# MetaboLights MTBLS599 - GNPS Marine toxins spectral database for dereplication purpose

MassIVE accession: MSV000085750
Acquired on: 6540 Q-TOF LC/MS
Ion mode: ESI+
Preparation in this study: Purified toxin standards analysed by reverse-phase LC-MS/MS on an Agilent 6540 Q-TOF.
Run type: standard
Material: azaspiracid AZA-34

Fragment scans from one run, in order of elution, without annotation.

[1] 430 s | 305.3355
60.0440/0.19 62.9283/0.40 64.9271/0.19 67.0539/0.31 69.0696/0.33 70.0650/0.20 71.0484/0.23 71.0852/0.42 72.0808/0.10 73.0278/0.18
77.0380/0.19 79.0541/0.18 81.0690/0.32 83.0853/0.29 85.1010/0.19 87.0432/0.20 88.0748/0.12 89.0592/1.00 91.0537/0.27 93.0693/0.14
95.0847/0.32 97.0998/0.12 105.0692/0.10 107.0843/0.12 109.1003/0.24 133.0867/0.19 184.0723/0.11 283.2619/0.34

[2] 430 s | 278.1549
60.0444/0.20 60.0804/0.13 62.9285/0.34 64.9265/0.20 67.0536/0.40 69.0696/0.42 70.0646/0.23 71.0482/0.27 71.0849/0.45 73.0279/0.23
77.0379/0.23 79.0533/0.17 81.0692/0.32 83.0849/0.35 85.1005/0.23 87.0438/0.23 88.0752/0.15 89.0593/1.00 91.0534/0.24 93.0688/0.14
95.0849/0.41 97.0645/0.12 97.1005/0.17 105.0690/0.14 107.0847/0.20 109.1006/0.25 123.0788/0.14 133.0854/0.24

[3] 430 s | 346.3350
60.0442/0.17 62.9285/0.49 64.9268/0.21 67.0537/0.43 69.0692/0.50 70.0653/0.29 71.0489/0.32 71.0849/0.53 73.0281/0.23 73.0638/0.13
77.0382/0.24 79.0532/0.20 81.0692/0.46 83.0847/0.30 85.1007/0.21 87.0434/0.19 88.0747/0.15 89.0592/1.00 91.0535/0.26 93.0691/0.20
95.0846/0.35 97.1005/0.13 109.1000/0.28 121.1003/0.15 133.0857/0.23 184.0734/0.13 283.2620/0.37 311.2919/0.19

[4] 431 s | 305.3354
60.0442/0.16 62.9283/0.35 64.9265/0.18 67.0534/0.37 69.0693/0.35 70.0646/0.21 71.0486/0.23 71.0850/0.50 73.0281/0.21 73.0641/0.17
77.0379/0.26 79.0537/0.17 81.0694/0.35 83.0848/0.27 85.1005/0.25 87.0431/0.15 88.0749/0.14 89.0591/1.00 91.0533/0.29 93.0692/0.24
95.0847/0.38 97.1007/0.19 107.0843/0.19 109.1000/0.35 121.1001/0.15 123.0797/0.16 133.0858/0.27 283.2620/0.41

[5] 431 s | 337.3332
62.9285/0.41 64.9268/0.16 67.0537/0.53 69.0693/0.35 70.0645/0.19 71.0490/0.24 71.0854/0.53 73.0277/0.17 73.0646/0.17 77.0382/0.24
79.0540/0.26 81.0693/0.43 83.0846/0.34 85.1005/0.18 87.0434/0.21 89.0593/1.00 91.0535/0.22 93.0690/0.15 95.0843/0.49 97.0641/0.17
97.1013/0.19 107.0844/0.16 109.0998/0.30 121.1006/0.16 133.0865/0.18 283.2624/0.27 309.2766/0.14 311.2921/0.16

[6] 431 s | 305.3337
60.0448/0.14 62.9286/0.36 64.9266/0.15 67.0536/0.42 69.0691/0.44 70.0655/0.18 71.0490/0.24 71.0850/0.48 73.0277/0.21 73.0641/0.18
77.0376/0.25 79.0539/0.24 81.0694/0.43 83.0853/0.32 85.1008/0.22 87.0433/0.22 88.0748/0.13 89.0592/1.00 91.0537/0.25 93.0693/0.24
95.0847/0.42 97.0645/0.15 97.1002/0.19 107.0844/0.19 109.1004/0.24 123.0800/0.14 133.0847/0.22 283.2625/0.38

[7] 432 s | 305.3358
60.0444/0.18 62.9284/0.32 64.9263/0.16 67.0532/0.47 69.0695/0.49 70.0655/0.23 71.0483/0.35 71.0852/0.56 73.0279/0.19 73.0640/0.22
77.0382/0.24 79.0539/0.21 81.0693/0.58 83.0849/0.35 85.1002/0.23 87.0436/0.27 89.0591/1.00 91.0534/0.28 93.0688/0.17 95.0850/0.49
97.1004/0.16 107.0849/0.18 109.1000/0.33 121.1004/0.17 123.0794/0.20 123.1156/0.14 133.0851/0.22 283.2615/0.39

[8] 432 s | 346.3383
60.0444/0.20 62.9284/0.45 64.9267/0.23 67.0538/0.66 69.0696/0.49 70.0650/0.25 71.0483/0.29 71.0851/0.56 73.0274/0.24 73.0641/0.24
77.0381/0.26 79.0536/0.24 81.0694/0.47 83.0849/0.35 85.1007/0.25 87.0433/0.30 89.0588/1.00 91.0539/0.33 93.0690/0.29 95.0851/0.47
97.1004/0.20 107.0842/0.21 109.1002/0.37 121.1000/0.18 133.0864/0.23 283.2627/0.35 309.2776/0.17 311.2929/0.17

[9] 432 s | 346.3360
60.0444/0.14 62.9283/0.48 64.9265/0.16 67.0537/0.40 69.0696/0.56 70.0654/0.18 71.0491/0.27 71.0851/0.45 73.0273/0.20 73.0644/0.18
77.0381/0.25 79.0535/0.22 81.0694/0.43 83.0852/0.26 85.1013/0.24 87.0438/0.25 89.0591/1.00 91.0541/0.24 93.0697/0.19 95.0846/0.42
97.0651/0.14 107.0844/0.21 109.1000/0.32 121.0997/0.16 133.0856/0.17 184.0722/0.16 283.2622/0.30 311.2939/0.15

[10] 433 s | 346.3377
60.0440/0.14 62.9285/0.41 64.9267/0.14 67.0540/0.44 69.0694/0.39 70.0647/0.24 71.0490/0.24 71.0847/0.53 73.0280/0.21 73.0643/0.14
77.0379/0.21 79.0535/0.21 81.0693/0.42 83.0849/0.23 85.1008/0.21 87.0435/0.26 89.0591/1.00 91.0534/0.21 93.0691/0.20 95.0850/0.39
97.1005/0.18 105.0683/0.13 107.0848/0.19 109.1005/0.33 133.0851/0.21 135.1155/0.14 283.2618/0.29 311.2933/0.18

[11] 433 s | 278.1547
60.0438/0.16 62.9285/0.45 64.9263/0.13 67.0535/0.42 69.0690/0.45 70.0650/0.17 71.0487/0.25 71.0853/0.47 73.0275/0.25 73.0642/0.17
77.0382/0.19 79.0533/0.26 81.0696/0.37 83.0850/0.31 85.1007/0.26 87.0431/0.27 88.0749/0.13 89.0592/1.00 91.0533/0.25 93.0693/0.24
95.0846/0.48 97.0640/0.13 97.1005/0.19 107.0850/0.18 109.1004/0.32 121.1006/0.16 123.0797/0.16 133.0868/0.23

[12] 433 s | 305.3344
60.0440/0.17 62.9283/0.42 67.0538/0.47 69.0697/0.45 70.0648/0.21 71.0486/0.20 71.0851/0.51 73.0277/0.24 73.0644/0.16 77.0382/0.25
79.0532/0.15 81.0691/0.44 83.0849/0.26 85.1003/0.21 87.0434/0.26 89.0589/1.00 91.0532/0.21 93.0692/0.19 95.0844/0.42 97.0643/0.15
97.1002/0.17 101.0595/0.15 107.0845/0.18 109.1003/0.28 121.1001/0.15 123.1161/0.14 133.0858/0.26 283.2619/0.30

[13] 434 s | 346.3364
62.9284/0.48 64.9266/0.18 67.0540/0.42 69.0694/0.40 70.0649/0.27 71.0489/0.25 71.0853/0.52 73.0279/0.22 77.0382/0.22 79.0538/0.22
81.0692/0.40 83.0850/0.29 85.1004/0.20 87.0435/0.25 89.0593/1.00 91.0533/0.24 93.0690/0.23 95.0847/0.42 97.0644/0.13 97.1005/0.18
105.0690/0.14 107.0848/0.15 109.0998/0.25 123.0805/0.14 133.0863/0.24 283.2625/0.38 309.2774/0.18 311.2928/0.16

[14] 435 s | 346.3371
60.0798/0.14 62.9285/0.39 64.9266/0.16 67.0536/0.40 69.0693/0.30 70.0654/0.20 71.0486/0.17 71.0850/0.45 73.0284/0.15 77.0383/0.21
79.0536/0.16 81.0697/0.29 83.0848/0.26 85.1005/0.19 87.0435/0.22 88.0748/0.13 89.0589/1.00 91.0540/0.23 93.0691/0.19 95.0846/0.33
97.1003/0.14 109.0998/0.22 121.1007/0.11 123.1163/0.12 133.0862/0.23 283.2625/0.39 309.2780/0.21 311.2928/0.13

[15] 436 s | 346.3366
60.0440/0.16 62.9286/0.38 64.9266/0.17 67.0538/0.35 69.0695/0.32 70.0651/0.25 71.0488/0.20 71.0853/0.51 73.0276/0.25 77.0378/0.20
79.0534/0.14 81.0694/0.29 83.0848/0.28 85.1001/0.15 87.0436/0.29 88.0750/0.15 89.0590/1.00 91.0541/0.18 93.0691/0.16 95.0844/0.33
97.1000/0.15 107.0848/0.12 109.1001/0.26 123.0791/0.14 133.0856/0.19 283.2619/0.34 309.2769/0.19 311.2927/0.13

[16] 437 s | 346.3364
60.0451/0.13 62.9283/0.43 64.9264/0.13 67.0536/0.35 69.0692/0.32 70.0650/0.23 71.0489/0.26 71.0850/0.45 73.0279/0.19 77.0378/0.23
79.0537/0.17 81.0693/0.30 83.0850/0.22 85.1004/0.25 87.0432/0.22 88.0749/0.11 89.0591/1.00 91.0530/0.21 93.0689/0.13 95.0845/0.40
97.1006/0.13 109.1002/0.26 121.0992/0.20 123.0798/0.12 133.0847/0.16 283.2620/0.31 309.2776/0.21 311.2933/0.15

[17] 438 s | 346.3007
62.9222/0.47 64.9203/0.18 67.0470/0.36 69.0627/0.33 70.0580/0.22 71.0414/0.24 71.0781/0.41 73.0205/0.15 77.0308/0.22 79.0454/0.20
81.0610/0.38 83.0766/0.30 85.0920/0.25 87.0349/0.21 88.0664/0.11 89.0504/1.00 91.0448/0.25 93.0602/0.17 95.0755/0.35 97.0906/0.18
107.0739/0.12 109.0900/0.25 121.0883/0.14 123.0675/0.12 133.0724/0.25 283.2343/0.27 309.2460/0.24 311.2619/0.14

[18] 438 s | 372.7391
60.0442/0.14 62.9282/0.42 64.9266/0.18 67.0535/0.36 69.0694/0.38 70.0645/0.24 71.0483/0.21 71.0850/0.50 73.0281/0.16 77.0379/0.24
79.0532/0.15 81.0694/0.37 83.0846/0.28 85.1005/0.20 87.0433/0.20 88.0752/0.17 89.0590/1.00 91.0537/0.23 93.0690/0.19 95.0848/0.41
97.1000/0.14 107.0841/0.16 109.1000/0.22 133.0857/0.21 184.0715/0.14 283.2618/0.28 309.2779/0.20 311.2944/0.17

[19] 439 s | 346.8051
60.0745/0.17 62.9222/0.50 64.9201/0.21 65.0318/0.16 67.0474/0.43 69.0625/0.39 70.0581/0.25 71.0417/0.22 71.0780/0.52 73.0206/0.23
77.0306/0.22 79.0456/0.16 81.0616/0.37 83.0771/0.22 85.0921/0.24 87.0348/0.25 88.0660/0.15 89.0503/1.00 91.0444/0.25 93.0603/0.20
95.0754/0.45 107.0732/0.14 109.0896/0.27 121.0874/0.14 133.0712/0.18 283.2343/0.30 309.2468/0.22 311.2620/0.16

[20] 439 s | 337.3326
60.0806/0.14 62.9284/0.43 64.9263/0.18 67.0536/0.38 69.0697/0.41 70.0647/0.28 71.0485/0.21 71.0848/0.48 73.0281/0.24 77.0382/0.22
79.0538/0.17 81.0696/0.34 83.0853/0.32 85.1001/0.19 87.0438/0.29 89.0591/1.00 91.0536/0.24 93.0691/0.14 95.0847/0.36 97.1001/0.23
107.0854/0.17 109.1002/0.29 121.0998/0.15 123.0801/0.14 133.0851/0.26 283.2621/0.32 309.2765/0.19 311.2927/0.17

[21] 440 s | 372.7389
60.0443/0.17 62.9286/0.44 64.9266/0.19 67.0535/0.34 69.0693/0.43 70.0651/0.24 71.0480/0.21 71.0849/0.45 73.0282/0.21 77.0379/0.30
79.0535/0.19 81.0694/0.34 83.0848/0.34 85.1008/0.23 87.0427/0.18 89.0592/1.00 91.0534/0.23 93.0690/0.17 95.0849/0.37 97.0644/0.15
97.0997/0.21 107.0848/0.15 109.1003/0.24 121.0996/0.17 123.0794/0.14 133.0856/0.26 283.2619/0.26 309.2765/0.21

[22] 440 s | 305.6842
60.0449/0.18 60.0799/0.13 62.9284/0.43 64.9263/0.18 67.0538/0.38 69.0692/0.44 70.0647/0.28 71.0485/0.22 71.0850/0.51 73.0281/0.22
77.0378/0.21 79.0538/0.21 81.0691/0.42 83.0851/0.27 85.1008/0.22 87.0433/0.19 88.0753/0.14 89.0591/1.00 91.0534/0.23 93.0693/0.14
95.0850/0.39 97.1004/0.16 107.0844/0.20 109.1002/0.27 119.0848/0.12 121.0992/0.15 133.0857/0.22 283.2620/0.29

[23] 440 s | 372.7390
60.0803/0.18 62.9284/0.42 64.9268/0.14 67.0540/0.42 69.0692/0.38 70.0651/0.25 71.0488/0.19 71.0850/0.46 73.0274/0.20 77.0380/0.19
79.0542/0.19 81.0696/0.33 83.0846/0.25 85.1004/0.17 87.0435/0.18 88.0753/0.19 89.0590/1.00 91.0536/0.29 93.0688/0.17 95.0849/0.33
97.0999/0.16 105.0683/0.14 107.0843/0.18 109.1002/0.25 133.0869/0.20 283.2624/0.25 309.2766/0.16 311.2937/0.14

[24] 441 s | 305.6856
60.0443/0.14 60.0803/0.20 62.9283/0.42 64.9270/0.14 67.0538/0.44 69.0694/0.40 70.0644/0.25 71.0483/0.18 71.0852/0.47 73.0281/0.27
77.0378/0.27 79.0533/0.17 81.0690/0.33 83.0850/0.26 85.1007/0.22 87.0433/0.23 88.0754/0.15 89.0592/1.00 91.0534/0.20 93.0690/0.17
95.0845/0.37 97.1005/0.12 107.0849/0.14 109.1002/0.25 123.0801/0.14 133.0852/0.20 184.0715/0.12 283.2621/0.26

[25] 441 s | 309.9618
60.0437/0.15 60.0805/0.19 62.9284/0.42 64.9262/0.18 67.0534/0.28 69.0695/0.43 70.0649/0.22 71.0483/0.24 71.0851/0.48 73.0281/0.21
77.0380/0.18 79.0538/0.20 81.0696/0.27 83.0851/0.22 85.1004/0.18 87.0431/0.27 88.0752/0.11 89.0591/1.00 91.0534/0.26 93.0690/0.15
95.0848/0.30 97.1000/0.16 101.0590/0.12 107.0841/0.12 109.1007/0.21 133.0855/0.22 184.0716/0.12 283.2623/0.33

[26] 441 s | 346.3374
60.0448/0.15 60.0802/0.24 62.9285/0.41 64.9264/0.21 67.0536/0.39 69.0695/0.47 70.0650/0.27 71.0486/0.20 71.0850/0.53 73.0278/0.28
77.0382/0.22 79.0538/0.24 81.0694/0.43 83.0852/0.25 85.1004/0.25 87.0433/0.28 89.0592/1.00 91.0534/0.19 93.0693/0.17 95.0846/0.43
107.0843/0.17 109.1005/0.24 123.0798/0.14 133.0858/0.25 184.0719/0.14 283.2619/0.31 309.2780/0.16 311.2924/0.21

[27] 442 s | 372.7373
60.0800/0.34 62.9287/0.45 64.9264/0.21 67.0535/0.35 69.0692/0.41 70.0651/0.25 71.0484/0.19 71.0852/0.55 73.0281/0.24 77.0377/0.27
79.0539/0.27 81.0690/0.36 83.0849/0.30 85.1005/0.22 87.0434/0.21 88.0746/0.16 89.0591/1.00 91.0536/0.22 93.0690/0.21 95.0844/0.34
97.0991/0.23 109.1003/0.26 119.0846/0.14 121.1000/0.16 133.0863/0.21 283.2610/0.25 309.2770/0.16 311.2924/0.19

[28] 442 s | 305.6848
60.0439/0.18 60.0803/0.26 62.9287/0.43 64.9263/0.22 67.0534/0.38 69.0691/0.36 70.0650/0.24 71.0487/0.21 71.0851/0.49 73.0276/0.24
77.0374/0.19 79.0541/0.19 81.0692/0.32 83.0847/0.32 85.1003/0.21 87.0434/0.21 89.0592/1.00 91.0533/0.20 93.0685/0.19 95.0848/0.34
97.1005/0.20 105.0688/0.14 107.0837/0.15 109.1001/0.25 121.1014/0.15 133.0848/0.26 184.0720/0.14 283.2618/0.29

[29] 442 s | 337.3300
60.0805/0.36 62.9285/0.44 64.9266/0.22 67.0533/0.37 69.0696/0.30 70.0643/0.23 71.0491/0.16 71.0847/0.45 73.0282/0.26 77.0382/0.20
79.0535/0.19 81.0691/0.30 83.0849/0.28 85.1006/0.24 87.0434/0.25 88.0754/0.11 89.0591/1.00 91.0541/0.18 93.0687/0.18 95.0846/0.41
97.1010/0.15 107.0846/0.19 109.1004/0.24 133.0860/0.17 184.0723/0.14 283.2615/0.25 309.2779/0.16 311.2938/0.16

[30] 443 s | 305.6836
60.0439/0.16 60.0804/0.36 62.9284/0.44 64.9267/0.22 67.0534/0.43 69.0692/0.45 70.0652/0.27 71.0486/0.22 71.0849/0.48 73.0277/0.23
77.0377/0.22 79.0534/0.22 81.0692/0.48 83.0852/0.28 85.1006/0.17 87.0435/0.20 88.0748/0.17 89.0591/1.00 91.0538/0.32 93.0692/0.24
95.0845/0.41 97.1009/0.20 107.0851/0.17 109.1003/0.26 121.1003/0.16 123.0792/0.17 133.0853/0.25 283.2621/0.30
